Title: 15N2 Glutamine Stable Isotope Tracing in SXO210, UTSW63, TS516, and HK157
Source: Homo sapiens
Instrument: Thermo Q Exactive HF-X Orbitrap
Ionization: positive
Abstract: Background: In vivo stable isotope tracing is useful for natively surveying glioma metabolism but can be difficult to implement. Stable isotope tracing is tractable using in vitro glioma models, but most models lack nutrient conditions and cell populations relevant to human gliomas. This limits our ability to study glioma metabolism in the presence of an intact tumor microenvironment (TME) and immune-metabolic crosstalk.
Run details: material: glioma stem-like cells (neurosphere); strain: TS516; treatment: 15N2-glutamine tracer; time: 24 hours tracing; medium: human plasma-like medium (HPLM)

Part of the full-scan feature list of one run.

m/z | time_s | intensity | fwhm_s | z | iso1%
159.112 | 865 | 3.1e4 | 9 | - | -
206.066 | 865 | 2.1e4 | 15 | - | -
258.021 | 866 | 9.7e4 | 84 | - | -
536.858 | 866 | 4.6e4 | 15 | - | -
281.037 | 866 | 3.8e4 | 19 | - | -
375.007 | 866 | 3.6e4 | 5 | - | -
199.998 | 866 | 3.5e4 | 23 | - | -
139.050 | 866 | 3.2e4 | 28 | - | -
186.081 | 866 | 3.1e4 | 26 | - | -
158.081 | 866 | 2.1e4 | 13 | - | -
81.070 | 867 | 2.0e5 | 292 | - | -
111.055 | 867 | 9.4e4 | 33 | - | -
484.827 | 867 | 6.2e4 | 89 | - | -
146.081 | 867 | 5.5e4 | 9 | - | -
368.999 | 867 | 4.2e4 | 21 | - | -
190.071 | 867 | 3.9e4 | 99 | - | -
266.865 | 867 | 3.9e4 | 12 | - | -
352.970 | 867 | 3.4e4 | 77 | - | -
194.102 | 867 | 3.4e4 | 37 | - | -
207.158 | 867 | 3.2e4 | 27 | - | -
160.016 | 867 | 2.6e4 | 15 | - | -
510.822 | 867 | 2.2e4 | 27 | - | -
89.079 | 867 | 2.2e4 | 7 | - | -
74.060 | 868 | 2.9e5 | 275 | - | -
136.061 | 868 | 1.9e5 | 46 | - | -
220.966 | 868 | 5.9e4 | 12 | - | -
281.050 | 868 | 3.2e4 | 31 | - | -
322.076 | 868 | 3.0e4 | 40 | - | -
466.139 | 868 | 2.2e4 | 18 | - | -
336.928 | 868 | 2.1e4 | 18 | - | -
114.073 | 869 | 2.1e5 | 377 | - | -
91.054 | 869 | 1.8e5 | 4 | - | -
216.011 | 869 | 9.1e4 | 13 | - | -
180.044 | 869 | 5.0e4 | 68 | - | -
419.314 | 869 | 3.4e4 | 67 | - | -
118.065 | 869 | 3.1e4 | 4 | - | -
185.987 | 869 | 3.0e4 | 16 | - | -
312.943 | 869 | 2.5e4 | 23 | - | -
282.966 | 869 | 2.3e4 | 7 | - | -
204.097 | 869 | 2.3e4 | 31 | - | -
167.055 | 870 | 2.3e4 | 4 | - | -
124.087 | 876 | 1.5e5 | 11 | 1 | 3
149.044 | 886 | 2.2e5 | 10 | - | -
139.111 | 886 | 2.0e5 | 13 | - | -
119.081 | 886 | 1.6e5 | 13 | - | -
73.047 | 886 | 7.2e4 | 5 | - | -
209.028 | 886 | 2.8e4 | 6 | - | -
198.000 | 886 | 2.4e4 | 11 | - | -
120.023 | 886 | 2.2e4 | 11 | - | -
73.047 | 892 | 6.9e4 | 6 | - | -
132.076 | 895 | 1.9e5 | 6 | - | -
149.070 | 896 | 3.9e4 | 6 | - | -
91.054 | 896 | 3.9e4 | 20 | - | -
73.047 | 898 | 1.2e5 | 11 | - | -
123.079 | 898 | 6.4e4 | 5 | - | -
84.081 | 899 | 2.7e5 | 13 | - | -
124.086 | 899 | 2.0e5 | 14 | - | -
98.071 | 899 | 8.7e4 | 13 | - | -
83.060 | 899 | 7.5e4 | 22 | - | -
85.039 | 899 | 3.0e4 | 14 | - | -
184.073 | 901 | 4.1e4 | 9 | - | -
133.085 | 901 | 3.3e4 | 14 | - | -
115.111 | 901 | 2.7e4 | 9 | - | -
99.080 | 901 | 2.3e4 | 25 | - | -
295.112 | 901 | 2.2e4 | 7 | - | -
147.065 | 902 | 1.2e5 | 12 | - | -
87.080 | 903 | 2.7e4 | 11 | - | -
221.077 | 906 | 5.5e4 | 20 | - | -
314.116 | 906 | 2.4e4 | 9 | - | -
98.975 | 908 | 2.6e4 | 14 | - | -
313.136 | 909 | 2.3e4 | 10 | - | -
170.096 | 913 | 3.9e4 | 14 | - | -
151.024 | 913 | 2.8e4 | 9 | - | -
295.010 | 915 | 2.7e4 | 10 | - | -
120.023 | 916 | 9.7e4 | 14 | - | -
295.113 | 916 | 3.6e4 | 8 | - | -
150.026 | 916 | 2.6e4 | 6 | - | -
370.966 | 916 | 2.5e4 | 26 | - | -
241.097 | 916 | 2.2e4 | 6 | - | -
299.078 | 917 | 2.5e4 | 16 | - | -
224.837 | 918 | 5.9e4 | 13 | - | -
239.101 | 919 | 3.0e4 | 7 | - | -
83.049 | 922 | 7.2e4 | 17 | - | -
132.101 | 922 | 2.7e4 | 8 | - | -
130.086 | 922 | 2.5e4 | 9 | - | -
132.083 | 923 | 8.6e4 | 31 | - | -
389.126 | 923 | 4.9e4 | 21 | - | -
115.075 | 923 | 4.6e4 | 16 | - | -
81.045 | 924 | 2.4e5 | 5 | - | -
282.049 | 924 | 2.4e5 | 13 | - | -
74.060 | 924 | 1.9e5 | 16 | - | -
73.065 | 924 | 1.7e5 | 28 | - | -
388.126 | 924 | 1.1e5 | 34 | - | -
83.060 | 924 | 1.1e5 | 10 | - | -
101.059 | 924 | 1.1e5 | 13 | - | -
329.159 | 924 | 1.1e5 | 19 | - | -
90.037 | 924 | 9.6e4 | 10 | - | -
330.157 | 924 | 9.1e4 | 20 | - | -
93.021 | 924 | 7.1e4 | 15 | - | -
121.064 | 924 | 7.1e4 | 10 | - | -
